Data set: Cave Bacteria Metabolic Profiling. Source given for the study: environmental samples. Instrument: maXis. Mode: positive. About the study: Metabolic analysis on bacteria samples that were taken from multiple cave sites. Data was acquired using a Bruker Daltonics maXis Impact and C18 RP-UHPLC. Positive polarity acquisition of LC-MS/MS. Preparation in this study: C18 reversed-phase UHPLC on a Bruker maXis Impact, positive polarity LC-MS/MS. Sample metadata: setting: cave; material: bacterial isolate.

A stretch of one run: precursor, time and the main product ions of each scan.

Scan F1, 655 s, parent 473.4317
97.0634 <10%>, 121.1050 <8%>, 151.0721 <8%>, 157.9780 <9%>,
158.9638 <10%>, 191.0175 <7%>, 251.1846 <9%>, 279.1906 <8%>,
288.1747 <8%>, 304.1567 <7%>, 315.1076 <11%>, 339.2175 <11%>,
373.3006 <8%>, 387.3758 <8%>, 418.2117 <9%>, 430.2481 <7%>,
451.0302 <8%>, 470.3813 <16%>, 471.1629 <8%>, 471.3340 <16%>,
471.4106 <22%>, 473.4333 <100%>

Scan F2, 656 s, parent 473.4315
87.0487 <12%>, 104.0102 <8%>, 148.1206 <8%>, 166.9357 <11%>,
189.0145 <10%>, 211.0439 <7%>, 283.0967 <8%>, 285.2082 <8%>,
288.1862 <7%>, 301.1964 <7%>, 304.0977 <8%>, 325.2117 <8%>,
334.1514 <8%>, 347.1824 <10%>, 370.9347 <7%>, 414.4033 <7%>,
430.1037 <9%>, 470.3842 <34%>, 471.3347 <21%>, 471.3665 <14%>,
471.4091 <13%>, 473.4288 <100%>

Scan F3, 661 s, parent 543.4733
109.1026 <10%>, 159.0365 <11%>, 190.8966 <9%>, 193.0062 <15%>,
203.0133 <9%>, 221.0796 <10%>, 227.1889 <9%>, 233.1265 <9%>,
246.1631 <10%>, 264.1668 <14%>, 305.1559 <11%>, 311.2828 <9%>,
315.2029 <12%>, 327.2276 <13%>, 334.2169 <11%>, 402.1378 <10%>,
409.1477 <9%>, 425.1466 <9%>, 427.1462 <10%>, 522.3599 <9%>,
541.4467 <21%>, 543.4744 <100%>

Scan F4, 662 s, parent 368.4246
110.0952 <8%>, 116.1068 <8%>, 119.9810 <11%>, 126.9689 <9%>,
153.0182 <9%>, 158.9621 <11%>, 168.0728 <8%>, 171.0884 <8%>,
174.0547 <8%>, 183.0233 <8%>, 187.0249 <10%>, 189.0109 <9%>,
231.0552 <10%>, 233.0762 <9%>, 257.0529 <8%>, 323.1835 <9%>,
325.1078 <12%>, 327.2314 <22%>, 329.2281 <8%>, 335.2606 <8%>,
366.1323 <8%>, 368.4223 <100%>

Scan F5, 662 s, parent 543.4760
90.9774 <11%>, 97.0869 <13%>, 110.1036 <12%>, 132.1041 <10%>,
138.9064 <10%>, 184.8862 <12%>, 230.1587 <9%>, 233.1190 <10%>,
239.0884 <11%>, 242.2151 <12%>, 251.1310 <12%>, 256.2648 <18%>,
327.2342 <14%>, 363.1964 <10%>, 439.3874 <10%>, 499.5051 <10%>,
502.4860 <13%>, 540.4357 <11%>, 541.1846 <10%>, 541.4072 <11%>,
541.4545 <11%>, 543.4703 <100%>

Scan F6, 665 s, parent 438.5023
109.0984 <12%>, 131.0066 <11%>, 146.9810 <11%>, 147.0123 <18%>,
159.0010 <10%>, 161.1264 <9%>, 171.0415 <9%>, 174.9659 <9%>,
176.9857 <10%>, 186.9786 <9%>, 190.0051 <11%>, 199.0255 <9%>,
215.1060 <10%>, 251.1309 <10%>, 270.3003 <9%>, 309.2774 <10%>,
321.2449 <9%>, 355.1049 <16%>, 367.1125 <8%>, 381.1569 <9%>,
436.8162 <11%>, 438.5018 <100%>

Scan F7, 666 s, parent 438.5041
60.0629 <7%>, 91.0590 <6%>, 126.9219 <6%>, 130.9962 <7%>,
143.1054 <6%>, 153.1462 <6%>, 160.9978 <6%>, 169.0508 <7%>,
175.0448 <6%>, 176.0667 <6%>, 242.2915 <11%>, 243.1101 <7%>,
255.0608 <6%>, 273.0538 <6%>, 285.1105 <6%>, 301.2104 <7%>,
311.1682 <8%>, 327.2339 <13%>, 333.1749 <10%>, 368.2752 <6%>,
436.5340 <7%>, 438.5020 <100%>

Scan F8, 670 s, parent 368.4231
102.0952 <9%>, 113.0598 <9%>, 116.9720 <8%>, 133.0035 <10%>,
146.1267 <9%>, 158.9638 <8%>, 158.9813 <8%>, 159.1117 <8%>,
162.9101 <8%>, 170.9991 <7%>, 171.1039 <8%>, 201.0468 <7%>,
207.1149 <8%>, 213.0439 <9%>, 227.0361 <9%>, 310.3165 <7%>,
325.3371 <11%>, 327.2258 <28%>, 329.1342 <8%>, 329.2537 <8%>,
344.9489 <11%>, 368.4251 <100%>

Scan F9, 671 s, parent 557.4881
101.0715 <9%>, 181.9491 <8%>, 199.0002 <8%>, 199.1404 <8%>,
208.9153 <8%>, 250.2182 <9%>, 253.0972 <11%>, 260.0956 <10%>,
286.0071 <8%>, 293.1679 <10%>, 313.2155 <8%>, 325.2080 <8%>,
387.2543 <9%>, 420.1690 <10%>, 421.2179 <8%>, 421.3188 <8%>,
437.9510 <10%>, 486.7134 <8%>, 488.4779 <10%>, 555.4221 <11%>,
555.4676 <14%>, 557.4887 <100%>

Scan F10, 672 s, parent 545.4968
141.9994 <6%>, 152.1490 <4%>, 158.9988 <4%>, 190.8993 <5%>,
201.1595 <4%>, 209.0245 <4%>, 263.7404 <4%>, 289.2028 <6%>,
293.1883 <4%>, 311.3082 <4%>, 329.2244 <4%>, 330.3000 <4%>,
333.0078 <4%>, 339.1625 <4%>, 343.2196 <5%>, 345.2037 <4%>,
383.2942 <5%>, 415.1400 <5%>, 503.5067 <4%>, 543.3784 <5%>,
543.4741 <19%>, 545.4985 <100%>

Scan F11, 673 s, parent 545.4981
83.0872 <7%>, 153.0330 <6%>, 163.1005 <5%>, 165.9228 <6%>,
170.9636 <5%>, 175.0422 <6%>, 190.0216 <7%>, 195.0745 <6%>,
196.9949 <6%>, 223.8874 <6%>, 291.1160 <6%>, 302.2185 <5%>,
303.1142 <5%>, 332.7976 <5%>, 339.1810 <5%>, 343.2252 <11%>,
380.3270 <7%>, 403.0751 <6%>, 474.3955 <5%>, 543.3753 <8%>,
543.4639 <41%>, 545.4981 <100%>

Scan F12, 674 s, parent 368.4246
116.9721 <9%>, 129.9925 <7%>, 130.1217 <8%>, 133.9957 <6%>,
160.9146 <7%>, 162.9969 <7%>, 169.0251 <8%>, 170.9941 <7%>,
185.0052 <7%>, 186.9868 <11%>, 188.1275 <9%>, 194.0099 <7%>,
236.9204 <7%>, 252.1403 <8%>, 303.2249 <7%>, 324.3951 <8%>,
325.2126 <7%>, 327.2300 <10%>, 329.1921 <7%>, 329.2390 <7%>,
366.3647 <13%>, 368.4235 <100%>
